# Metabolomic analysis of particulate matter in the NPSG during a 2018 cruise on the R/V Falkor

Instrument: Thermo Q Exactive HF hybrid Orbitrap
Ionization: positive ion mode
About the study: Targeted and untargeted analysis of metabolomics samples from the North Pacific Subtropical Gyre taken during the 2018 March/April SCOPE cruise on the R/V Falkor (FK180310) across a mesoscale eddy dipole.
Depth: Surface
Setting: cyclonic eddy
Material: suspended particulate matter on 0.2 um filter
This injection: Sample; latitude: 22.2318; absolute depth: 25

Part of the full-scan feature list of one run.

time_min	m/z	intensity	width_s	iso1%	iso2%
13.43	355.887	5.2e4	10	-	-
13.43	266.007	5.0e4	40	-	-
13.44	322.947	2.1e5	30	-	-
13.44	126.103	1.4e5	7	-	-
13.44	128.071	6.0e4	120	-	-
13.44	229.107	5.6e4	86	-	-
13.44	239.164	5.6e4	136	-	-
13.44	117.103	5.3e4	8	-	-
13.44	148.061	5.1e4	42	-	-
13.44	130.159	4.4e4	21	-	-
13.46	168.066	2.5e5	442	-	-
13.46	260.150	1.2e5	123	-	-
13.46	229.144	1.1e5	410	-	-
13.46	211.097	7.9e4	210	-	-
13.46	182.045	6.4e4	66	-	-
13.46	226.108	5.0e4	49	-	-
13.46	153.128	4.7e4	123	-	-
13.46	175.112	4.5e4	57	-	-
13.46	249.185	4.4e4	17	-	-
13.46	418.244	4.1e4	13	-	-
13.47	195.959	7.1e4	54	-	-
13.47	167.154	4.7e4	28	-	-
13.47	253.180	4.5e4	149	-	-
13.47	105.954	3.9e4	20	-	-
13.49	89.072	2.4e5	5	-	-
13.49	103.087	1.6e5	6	-	-
13.49	85.077	1.5e5	4	-	-
13.49	130.098	1.5e5	6	-	-
13.49	102.067	1.0e5	6	-	-
13.49	129.066	6.3e4	6	-	-
13.49	341.196	5.7e4	199	-	-
13.49	152.082	5.4e4	13	-	-
13.49	279.159	4.3e4	15	-	-
13.50	243.123	1.3e5	355	-	-
13.50	297.170	5.5e4	127	-	-
13.52	272.150	4.0e4	23	-	-
13.52	374.217	3.6e4	9	-	-
13.55	209.154	5.1e4	210	-	-
13.55	237.112	4.0e4	5	-	-
13.55	228.159	3.8e4	7	-	-
13.56	199.097	1.5e5	392	-	-
13.56	197.117	1.5e5	515	-	-
13.56	107.086	1.3e5	536	-	-
13.56	213.112	1.1e5	356	-	-
13.56	239.128	1.0e5	446	-	-
13.56	195.102	1.0e5	504	-	-
13.56	95.050	9.9e4	38	-	-
13.56	251.985	9.4e4	62	-	-
13.56	213.149	9.1e4	359	-	-
13.56	154.086	9.1e4	181	-	-
13.56	363.960	6.2e4	58	-	-
13.56	113.096	4.8e4	322	-	-
13.56	205.001	4.8e4	53	-	-
13.56	83.050	4.5e4	319	-	-
13.56	142.123	3.7e4	7	-	-
13.58	280.264	1.0e5	411	-	-
13.58	257.139	9.9e4	423	-	-
13.58	283.283	7.3e4	74	-	-
13.58	256.264	5.4e4	60	-	-
13.58	191.107	5.3e4	288	-	-
13.58	284.295	4.7e4	39	-	-
13.58	386.932	4.6e4	23	-	-
13.58	260.988	4.5e4	28	-	-
13.60	110.105	3.8e4	6	-	-
13.61	172.097	5.0e4	283	-	-
13.61	244.191	4.6e4	210	-	-
13.61	336.326	4.2e4	16	-	-
13.61	357.191	3.9e4	28	-	-
13.64	81.071	8.8e4	405	-	-
13.64	302.160	6.4e4	252	-	-
13.64	156.102	6.2e4	54	-	-
13.64	223.097	5.8e4	403	-	-
13.64	196.133	4.9e4	85	-	-
13.64	184.105	4.1e4	27	-	-
13.64	275.149	3.7e4	9	-	-
13.66	112.076	2.4e5	351	-	-
13.66	339.345	2.1e5	238	-	-
13.66	139.112	1.6e5	542	-	-
13.66	157.086	1.4e5	510	-	-
13.66	124.084	1.3e5	528	-	-
13.66	241.144	1.3e5	343	-	-
13.66	139.123	1.1e5	464	-	-
13.66	194.085	1.0e5	191	-	-
13.66	348.967	9.3e4	51	-	-
13.66	223.133	8.5e4	142	-	-
13.66	170.089	7.8e4	258	-	-
13.66	130.050	7.3e4	62	-	-
13.66	98.069	5.9e4	224	-	-
13.66	499.824	5.8e4	31	-	-
13.66	242.139	5.1e4	97	-	-
13.66	292.139	5.0e4	227	-	-
13.66	246.134	4.8e4	284	-	-
13.66	207.102	4.7e4	36	-	-
13.66	259.118	4.4e4	38	-	-
13.66	286.001	4.0e4	7	-	-
13.66	244.118	3.6e4	6	-	-
13.69	104.082	7.2e4	158	-	-
13.69	318.155	3.7e4	10	-	-
13.70	174.113	5.6e4	228	-	-
13.70	355.887	4.9e4	7	-	-
